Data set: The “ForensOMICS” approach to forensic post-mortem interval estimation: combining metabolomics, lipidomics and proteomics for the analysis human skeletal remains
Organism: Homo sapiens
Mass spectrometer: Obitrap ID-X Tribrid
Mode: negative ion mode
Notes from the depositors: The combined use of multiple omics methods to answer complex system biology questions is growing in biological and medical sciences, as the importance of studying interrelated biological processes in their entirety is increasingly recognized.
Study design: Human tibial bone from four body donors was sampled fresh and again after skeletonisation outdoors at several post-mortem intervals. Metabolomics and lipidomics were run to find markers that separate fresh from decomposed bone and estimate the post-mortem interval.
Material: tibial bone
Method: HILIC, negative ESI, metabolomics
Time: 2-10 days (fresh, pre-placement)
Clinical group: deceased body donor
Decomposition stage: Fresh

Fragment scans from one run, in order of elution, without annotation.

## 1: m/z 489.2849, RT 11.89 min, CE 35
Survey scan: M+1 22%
Product m/z: 85.060,112.985,127.962,193.818,194.832,198.006,245.961,293.246,420.726
INTENSITY: 26.7,100.0,27.0,26.8,27.3,29.3,25.9,31.6,26.9

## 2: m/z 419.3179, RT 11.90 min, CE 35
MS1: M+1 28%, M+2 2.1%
Product m/z: 89.024,116.863,119.023,129.016,148.956,186.793,309.317,357.001,357.281,364.735
INTENSITY: 73.7,32.1,30.2,38.4,39.3,34.9,33.7,35.2,100.0,30.1

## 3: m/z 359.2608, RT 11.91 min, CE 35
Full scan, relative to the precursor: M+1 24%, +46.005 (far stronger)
Product m/z: 112.102,115.996,145.935,154.898,164.926,331.266,357.222
INTENSITY: 20.3,22.5,20.5,29.0,34.0,100.0,26.6

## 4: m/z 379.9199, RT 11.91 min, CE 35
Product m/z: 72.936,146.961,158.963,174.955,175.959,210.102
INTENSITY: 32.1,57.5,33.3,82.9,100.0,37.5

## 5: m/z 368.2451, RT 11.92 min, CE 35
Product m/z: 64.018,88.900,92.050,99.063,130.171,196.864,224.076,274.077,314.870,324.092,341.042
INTENSITY: 31.5,33.5,35.6,30.4,35.3,32.6,38.0,33.8,34.6,100.0,35.6

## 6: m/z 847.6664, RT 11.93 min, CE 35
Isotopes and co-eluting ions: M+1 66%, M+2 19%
Product m/z: 90.877,93.121,152.043,193.178,220.992,328.723,585.767,627.518,669.565,693.729,725.439,801.659
INTENSITY: 14.5,12.4,18.8,24.3,27.2,25.3,31.1,59.7,100.0,28.7,26.8,59.3

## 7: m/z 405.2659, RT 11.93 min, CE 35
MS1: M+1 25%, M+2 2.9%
Product m/z: 175.174,183.964,240.147,246.808,331.266,332.269,353.191
INTENSITY: 5.2,5.5,7.0,5.8,11.0,100.0,5.4

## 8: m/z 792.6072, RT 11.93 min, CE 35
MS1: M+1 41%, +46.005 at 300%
Product m/z: 92.012,118.061,132.945,135.848,235.186,264.244,337.327,527.298,531.845,656.553,746.595
INTENSITY: 20.8,26.2,22.0,27.1,39.1,31.7,34.5,43.5,42.2,100.0,45.7

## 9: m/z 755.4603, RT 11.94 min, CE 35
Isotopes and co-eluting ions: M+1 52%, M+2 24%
Product m/z: 107.845,112.910,126.048,175.873,314.845,315.881,337.753,359.682,577.359
INTENSITY: 41.4,50.2,50.1,64.9,67.5,66.7,70.0,71.7,100.0

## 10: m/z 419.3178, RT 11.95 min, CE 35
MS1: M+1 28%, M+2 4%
Product m/z: 89.024,251.899,303.967,357.282
INTENSITY: 39.6,31.0,30.1,100.0

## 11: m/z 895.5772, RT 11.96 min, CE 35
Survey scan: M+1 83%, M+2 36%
Product m/z: 97.037,125.078,171.203,303.001,371.290,376.111,466.496,539.710,541.532,819.035,849.572
INTENSITY: 15.1,19.2,25.3,24.9,31.0,28.6,29.6,30.4,31.6,31.7,100.0

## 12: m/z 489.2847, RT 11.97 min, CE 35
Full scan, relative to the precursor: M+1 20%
Product m/z: 112.985,121.855,125.887,248.069,271.213,373.048,470.731,486.571
INTENSITY: 100.0,30.3,34.0,32.5,38.1,35.9,36.0,35.7

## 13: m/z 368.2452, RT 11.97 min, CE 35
Product m/z: 62.897,150.954,187.160,224.076,256.779,324.092,366.221
INTENSITY: 81.8,81.4,64.8,98.5,74.5,100.0,76.8

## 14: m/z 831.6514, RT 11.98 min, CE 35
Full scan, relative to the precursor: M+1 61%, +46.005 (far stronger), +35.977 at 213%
Product m/z: 259.183,263.098,350.930,401.019
INTENSITY: 100.0,85.9,86.9,97.1

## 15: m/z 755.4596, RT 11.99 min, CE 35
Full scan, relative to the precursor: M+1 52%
Product m/z: 136.941,173.977,198.805,293.199,484.324,537.160,577.358,619.405,709.454,724.288
INTENSITY: 44.1,57.9,50.4,70.9,67.1,60.9,78.4,79.1,100.0,76.7

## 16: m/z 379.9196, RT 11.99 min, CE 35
Product m/z: 108.081,134.921,146.960,174.955,175.167,175.958
INTENSITY: 26.6,23.3,47.1,97.2,29.1,100.0

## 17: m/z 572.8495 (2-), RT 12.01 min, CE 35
Product m/z: 147.293,147.302,147.311,147.319,147.328,147.337,153.417,164.112,164.926,173.403,173.412,174.955,232.913,242.941,247.035,265.470,287.900,300.901,530.365,676.194,838.648,872.943
INTENSITY: 26.0,28.4,79.6,32.2,28.7,22.4,16.2,15.5,55.1,100.0,33.2,33.5,18.3,18.9,15.1,15.8,16.2,27.2,18.4,19.3,19.4,18.6

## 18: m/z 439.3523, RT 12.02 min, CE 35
Product m/z: 69.952,81.041,117.081,120.103,135.166,141.092,162.162,166.924,198.945
INTENSITY: 31.6,35.6,29.6,38.1,36.7,29.3,30.7,100.0,32.5

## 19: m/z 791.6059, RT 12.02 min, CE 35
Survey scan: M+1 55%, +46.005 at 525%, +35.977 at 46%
Product m/z: 106.946,118.845,121.987,144.948,189.065,229.200,283.113,304.752,402.656,496.086,627.518,655.549,684.364,745.600
INTENSITY: 19.5,23.8,22.0,30.2,31.2,28.1,30.0,33.8,36.2,32.6,40.3,100.0,36.1,89.6

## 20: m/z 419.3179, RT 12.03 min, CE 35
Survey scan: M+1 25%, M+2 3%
Product m/z: 66.096,76.040,86.866,89.024,108.968,124.877,148.949,148.956,179.022,252.931,290.350,333.285,347.361,357.281,361.403
INTENSITY: 32.3,30.4,29.1,50.6,27.5,29.8,39.3,32.1,26.3,29.4,33.7,30.0,32.2,100.0,30.2

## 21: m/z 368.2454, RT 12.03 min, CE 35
Product m/z: 70.020,85.873,211.148,224.076,296.097,324.092
INTENSITY: 30.9,38.4,33.9,98.5,56.7,100.0

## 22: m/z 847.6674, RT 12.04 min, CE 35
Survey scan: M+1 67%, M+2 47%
Product m/z: 93.878,94.119,116.024,134.820,135.033,137.010,141.833,228.268,256.825,302.115,394.135,394.939,478.937,627.517,669.566,801.664
INTENSITY: 10.4,11.3,14.1,12.5,14.6,15.0,17.6,19.7,20.8,23.2,19.9,23.4,22.3,45.5,100.0,51.5

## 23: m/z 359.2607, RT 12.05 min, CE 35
Product m/z: 68.885,98.111,154.898,164.926,197.133,200.172,222.885,331.266
INTENSITY: 31.7,27.2,63.2,39.9,28.9,29.5,28.1,100.0

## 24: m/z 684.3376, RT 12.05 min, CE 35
Product m/z: 112.985,149.021,196.948,238.071,242.945,273.774,311.023,505.318,506.320,557.689,638.415
INTENSITY: 88.9,25.3,25.4,27.7,30.1,29.3,25.9,45.1,100.0,26.2,48.7

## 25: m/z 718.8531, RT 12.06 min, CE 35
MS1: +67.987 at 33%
Product m/z: 174.957,192.017,204.211,242.943,310.932,358.746,378.919,384.219,400.011,438.314,479.342,615.413
INTENSITY: 100.0,23.4,23.1,48.3,28.3,20.5,47.2,23.9,22.6,24.3,24.6,23.9

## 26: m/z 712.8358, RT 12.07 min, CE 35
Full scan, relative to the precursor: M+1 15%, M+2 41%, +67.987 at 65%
Product m/z: 124.925,155.105,174.956,189.227,304.915,372.901,440.887,498.916
INTENSITY: 20.2,19.3,80.5,22.1,100.0,34.3,36.5,20.5

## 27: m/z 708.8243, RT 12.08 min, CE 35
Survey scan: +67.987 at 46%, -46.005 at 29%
Product m/z: 128.142,164.927,174.956,242.944,368.890,374.730,458.080,604.418,609.863,657.192
INTENSITY: 38.3,74.9,100.0,38.4,69.8,32.8,36.8,37.5,36.3,37.7

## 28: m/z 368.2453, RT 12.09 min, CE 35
Product m/z: 78.948,126.079,185.959,210.161,224.076,296.096,296.867,324.091,359.105
INTENSITY: 41.8,41.0,39.8,47.0,97.9,100.0,47.9,88.3,44.0

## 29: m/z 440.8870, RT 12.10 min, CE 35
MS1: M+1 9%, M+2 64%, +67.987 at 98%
Product m/z: 85.919,120.880,146.960,153.019,174.955,304.913
INTENSITY: 6.2,4.8,29.1,5.4,100.0,81.0

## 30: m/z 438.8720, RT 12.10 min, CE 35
Product m/z: 92.065,149.988,159.936,166.923,172.110,174.955,234.910,271.256,284.342
INTENSITY: 23.3,22.4,27.1,100.0,25.8,48.6,42.0,24.2,24.4

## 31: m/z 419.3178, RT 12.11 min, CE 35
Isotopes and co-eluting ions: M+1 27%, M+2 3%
Product m/z: 78.948,81.090,88.095,222.065,355.854,357.281,375.272,406.695
INTENSITY: 31.8,35.2,31.9,35.8,35.1,100.0,48.8,33.7

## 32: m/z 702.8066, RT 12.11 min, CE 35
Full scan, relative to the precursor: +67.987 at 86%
Product m/z: 174.956,224.073,294.886,304.915,308.308,354.807,399.110,577.238,629.991,639.840
INTENSITY: 60.0,33.0,100.0,96.2,31.7,38.5,35.6,34.6,35.4,35.0

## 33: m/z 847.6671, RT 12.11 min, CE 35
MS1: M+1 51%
Product m/z: 97.060,109.027,128.004,166.849,196.899,269.730,446.788,550.593,627.519,669.565,669.620,801.664
INTENSITY: 8.6,10.8,12.7,15.9,15.7,18.2,22.3,18.7,62.5,100.0,19.0,65.4

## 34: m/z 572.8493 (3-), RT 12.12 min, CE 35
Product m/z: 149.287,164.926,167.435,173.399,173.409,174.955,197.252,221.852,232.913,242.942,300.900,305.870,317.433,324.755,329.801,356.744,368.888,436.878,526.340,966.579,1035.121,1139.932
INTENSITY: 8.9,52.4,11.2,23.4,100.0,32.2,10.0,10.3,37.8,36.4,32.4,10.7,11.8,12.2,9.8,11.5,54.4,15.3,21.9,14.6,15.9,14.7

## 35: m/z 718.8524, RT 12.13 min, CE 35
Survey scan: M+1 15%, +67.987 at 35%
Product m/z: 82.099,91.920,174.956,242.943,298.255,300.376,310.931,316.360,378.918,566.293,672.361
INTENSITY: 18.8,16.8,100.0,40.3,17.2,16.2,27.5,18.8,31.2,20.0,36.0

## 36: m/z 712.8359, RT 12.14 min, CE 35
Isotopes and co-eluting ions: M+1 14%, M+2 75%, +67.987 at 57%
Product m/z: 85.037,119.009,174.956,186.788,271.326,304.914,306.097,330.249,348.724,369.971,372.903
INTENSITY: 21.0,19.7,93.3,22.9,19.5,100.0,18.5,23.1,19.6,20.7,31.0

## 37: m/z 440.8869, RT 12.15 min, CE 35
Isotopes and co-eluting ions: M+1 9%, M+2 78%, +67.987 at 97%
Product m/z: 87.072,109.049,136.172,146.960,159.813,174.955,254.784,304.913,309.964,338.249
INTENSITY: 4.9,4.8,5.5,35.7,4.9,100.0,5.0,85.3,4.9,6.0

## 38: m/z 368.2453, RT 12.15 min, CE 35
Product m/z: 184.192,199.045,224.076,268.065,284.324,296.097,324.092
INTENSITY: 27.5,39.6,48.1,36.2,32.6,45.7,100.0

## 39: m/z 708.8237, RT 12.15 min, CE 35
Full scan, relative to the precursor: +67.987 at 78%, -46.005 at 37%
Product m/z: 91.062,158.831,164.928,174.957,189.008,207.923,232.916,368.890,432.882,595.834,632.374
INTENSITY: 41.2,39.3,74.3,64.8,43.5,41.5,41.2,100.0,43.6,48.7,39.6

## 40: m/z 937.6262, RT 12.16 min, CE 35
Product m/z: 135.175,164.191,219.120,245.913,253.765,304.226,310.690,311.124,355.209,383.194,730.290,737.025,892.621
INTENSITY: 5.7,6.5,6.5,6.0,6.9,7.3,6.9,6.8,7.0,7.6,7.7,7.5,100.0

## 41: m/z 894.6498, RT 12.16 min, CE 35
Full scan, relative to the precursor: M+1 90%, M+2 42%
Product m/z: 119.942,140.002,164.097,195.867,217.918,353.278,354.325,377.368,391.785,669.585,837.805
INTENSITY: 67.8,87.0,81.4,84.0,100.0,84.4,83.0,76.2,90.1,93.8,100.0

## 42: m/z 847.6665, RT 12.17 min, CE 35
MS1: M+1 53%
Product m/z: 95.993,96.102,98.935,113.969,124.951,131.090,132.821,151.889,165.072,192.899,261.878,592.895,627.517,648.382,669.566,801.661
INTENSITY: 8.0,7.6,8.1,9.7,11.0,10.4,12.8,12.2,17.6,13.5,13.2,15.4,42.0,16.6,100.0,55.5

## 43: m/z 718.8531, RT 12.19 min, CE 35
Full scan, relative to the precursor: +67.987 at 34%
Product m/z: 174.956,192.861,208.151,214.018,242.944,252.258,310.932,372.740,378.918,497.800
INTENSITY: 100.0,18.1,16.1,16.9,51.6,17.9,28.7,16.5,38.5,19.7

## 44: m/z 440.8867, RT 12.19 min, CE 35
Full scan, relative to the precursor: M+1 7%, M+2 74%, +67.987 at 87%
Product m/z: 110.864,146.054,146.960,174.955,256.252,268.858,304.913,336.981
INTENSITY: 5.6,5.4,26.1,100.0,7.5,6.2,97.2,5.8

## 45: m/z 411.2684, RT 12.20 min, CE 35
Product m/z: 78.918,85.997,100.054,111.118,119.159
INTENSITY: 100.0,55.9,56.2,54.4,50.7

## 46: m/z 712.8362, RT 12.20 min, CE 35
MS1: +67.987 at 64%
Product m/z: 94.118,174.957,177.928,266.335,291.793,304.915,369.951,440.890,554.612
INTENSITY: 14.9,60.8,18.5,16.1,15.1,100.0,16.5,25.5,17.6

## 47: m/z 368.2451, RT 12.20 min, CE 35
Product m/z: 134.040,137.954,154.024,198.080,224.076,280.326,287.036,296.097,303.972,324.092,356.340
INTENSITY: 30.8,29.9,31.4,30.3,80.9,36.7,30.7,85.2,31.6,100.0,34.7

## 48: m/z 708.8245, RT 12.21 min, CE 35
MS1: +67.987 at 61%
Product m/z: 108.971,114.983,115.093,141.092,164.927,174.956,232.915,312.118,368.889,401.146,698.726
INTENSITY: 36.0,34.4,30.9,40.7,100.0,54.1,65.5,42.8,61.9,43.3,33.2

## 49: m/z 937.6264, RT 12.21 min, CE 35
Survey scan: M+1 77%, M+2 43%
Product m/z: 102.849,162.067,267.039,315.877,386.305,805.799,812.046,885.815,892.622
INTENSITY: 6.3,6.8,9.5,10.4,10.6,9.6,10.3,9.1,100.0

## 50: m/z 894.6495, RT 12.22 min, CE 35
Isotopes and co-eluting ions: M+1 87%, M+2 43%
Product m/z: 101.080,110.003,114.058,121.165,140.940,149.861,161.173,186.077,199.019,258.232,353.373,358.700,526.299
INTENSITY: 46.0,55.3,49.2,58.9,61.1,69.0,70.8,73.4,68.4,75.4,100.0,97.7,96.1

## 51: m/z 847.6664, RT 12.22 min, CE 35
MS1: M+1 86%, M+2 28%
Product m/z: 139.143,333.396,353.821,398.717,422.404,527.188,552.474,572.365,627.519,669.565,801.661,830.443
INTENSITY: 9.9,13.0,12.8,13.0,11.8,14.8,14.3,14.1,56.5,100.0,78.0,13.6

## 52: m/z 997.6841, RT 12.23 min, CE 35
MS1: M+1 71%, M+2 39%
Product m/z: 135.837,164.939,282.745,524.315,553.017,819.581,859.042,861.626,891.619,955.112,971.614
INTENSITY: 8.1,9.0,9.8,10.0,10.7,100.0,11.1,12.7,19.9,11.9,10.7

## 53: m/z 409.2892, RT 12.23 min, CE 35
Product m/z: 78.874,122.065,130.166,234.758,238.083
INTENSITY: 87.6,100.0,94.1,94.3,89.0

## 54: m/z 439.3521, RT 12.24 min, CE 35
Product m/z: 65.967,70.083,84.887,106.135,166.923,174.955,234.910,267.273,302.135,405.228
INTENSITY: 20.4,19.8,22.5,17.7,100.0,40.9,31.0,20.8,21.8,20.0

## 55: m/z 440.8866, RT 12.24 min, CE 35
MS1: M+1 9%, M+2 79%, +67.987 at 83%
Product m/z: 146.960,174.955,203.940,219.859,304.913
INTENSITY: 35.0,100.0,5.2,4.8,82.0

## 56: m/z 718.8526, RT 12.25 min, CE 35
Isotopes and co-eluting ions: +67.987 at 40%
Product m/z: 102.871,104.129,163.063,174.956,242.943,300.230,310.931,378.918,672.361
INTENSITY: 22.5,22.3,22.6,100.0,40.9,20.6,39.2,32.5,38.8

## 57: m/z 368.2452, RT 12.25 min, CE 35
Product m/z: 62.925,81.014,170.829,224.075,296.096,319.388,324.092
INTENSITY: 29.2,28.5,32.3,58.2,50.2,35.5,100.0

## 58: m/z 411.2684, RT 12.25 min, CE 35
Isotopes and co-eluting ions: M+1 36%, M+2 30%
Product m/z: 64.250,64.361,68.653,78.737,78.918,93.762,110.872,173.407,286.323
INTENSITY: 11.4,9.5,11.2,10.4,15.8,12.5,10.3,100.0,12.3

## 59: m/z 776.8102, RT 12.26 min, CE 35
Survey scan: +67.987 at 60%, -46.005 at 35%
Product m/z: 87.944,95.078,127.968,169.088,173.794,174.955,255.161,280.030,313.285,368.887,436.874,585.265
INTENSITY: 22.8,25.3,35.2,42.1,54.6,100.0,45.5,48.3,52.7,75.5,62.5,50.3

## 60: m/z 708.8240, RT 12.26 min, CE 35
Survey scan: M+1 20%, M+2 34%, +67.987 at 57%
Product m/z: 84.956,147.121,164.927,174.956,195.814,209.235,232.915,244.778,262.867,268.242,277.978,300.902,333.021,368.891,492.417,581.330
INTENSITY: 47.7,47.5,100.0,88.4,50.6,44.6,66.4,51.8,48.9,58.3,43.8,69.8,44.5,59.0,44.0,56.8

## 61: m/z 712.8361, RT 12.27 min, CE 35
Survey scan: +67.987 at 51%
Product m/z: 96.857,103.981,111.957,174.956,214.971,235.799,240.799,304.914,315.901,372.902,393.143,439.517,557.893,676.474
INTENSITY: 13.4,13.3,15.1,59.6,13.7,12.9,14.4,100.0,14.0,17.8,15.0,16.1,18.7,16.1

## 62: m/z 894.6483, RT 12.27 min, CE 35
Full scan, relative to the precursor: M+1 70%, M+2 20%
Product m/z: 127.878,188.777,207.757,217.997,336.099,492.897,697.675,759.528,849.574,889.622
INTENSITY: 12.4,20.1,15.7,19.4,17.1,19.6,19.6,25.3,100.0,23.7

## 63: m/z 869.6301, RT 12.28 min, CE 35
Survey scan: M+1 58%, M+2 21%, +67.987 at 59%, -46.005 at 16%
Product m/z: 133.858,138.841,163.140,195.949,214.994,269.302,488.926,641.431
INTENSITY: 69.0,61.8,64.6,91.2,78.3,72.9,98.9,100.0
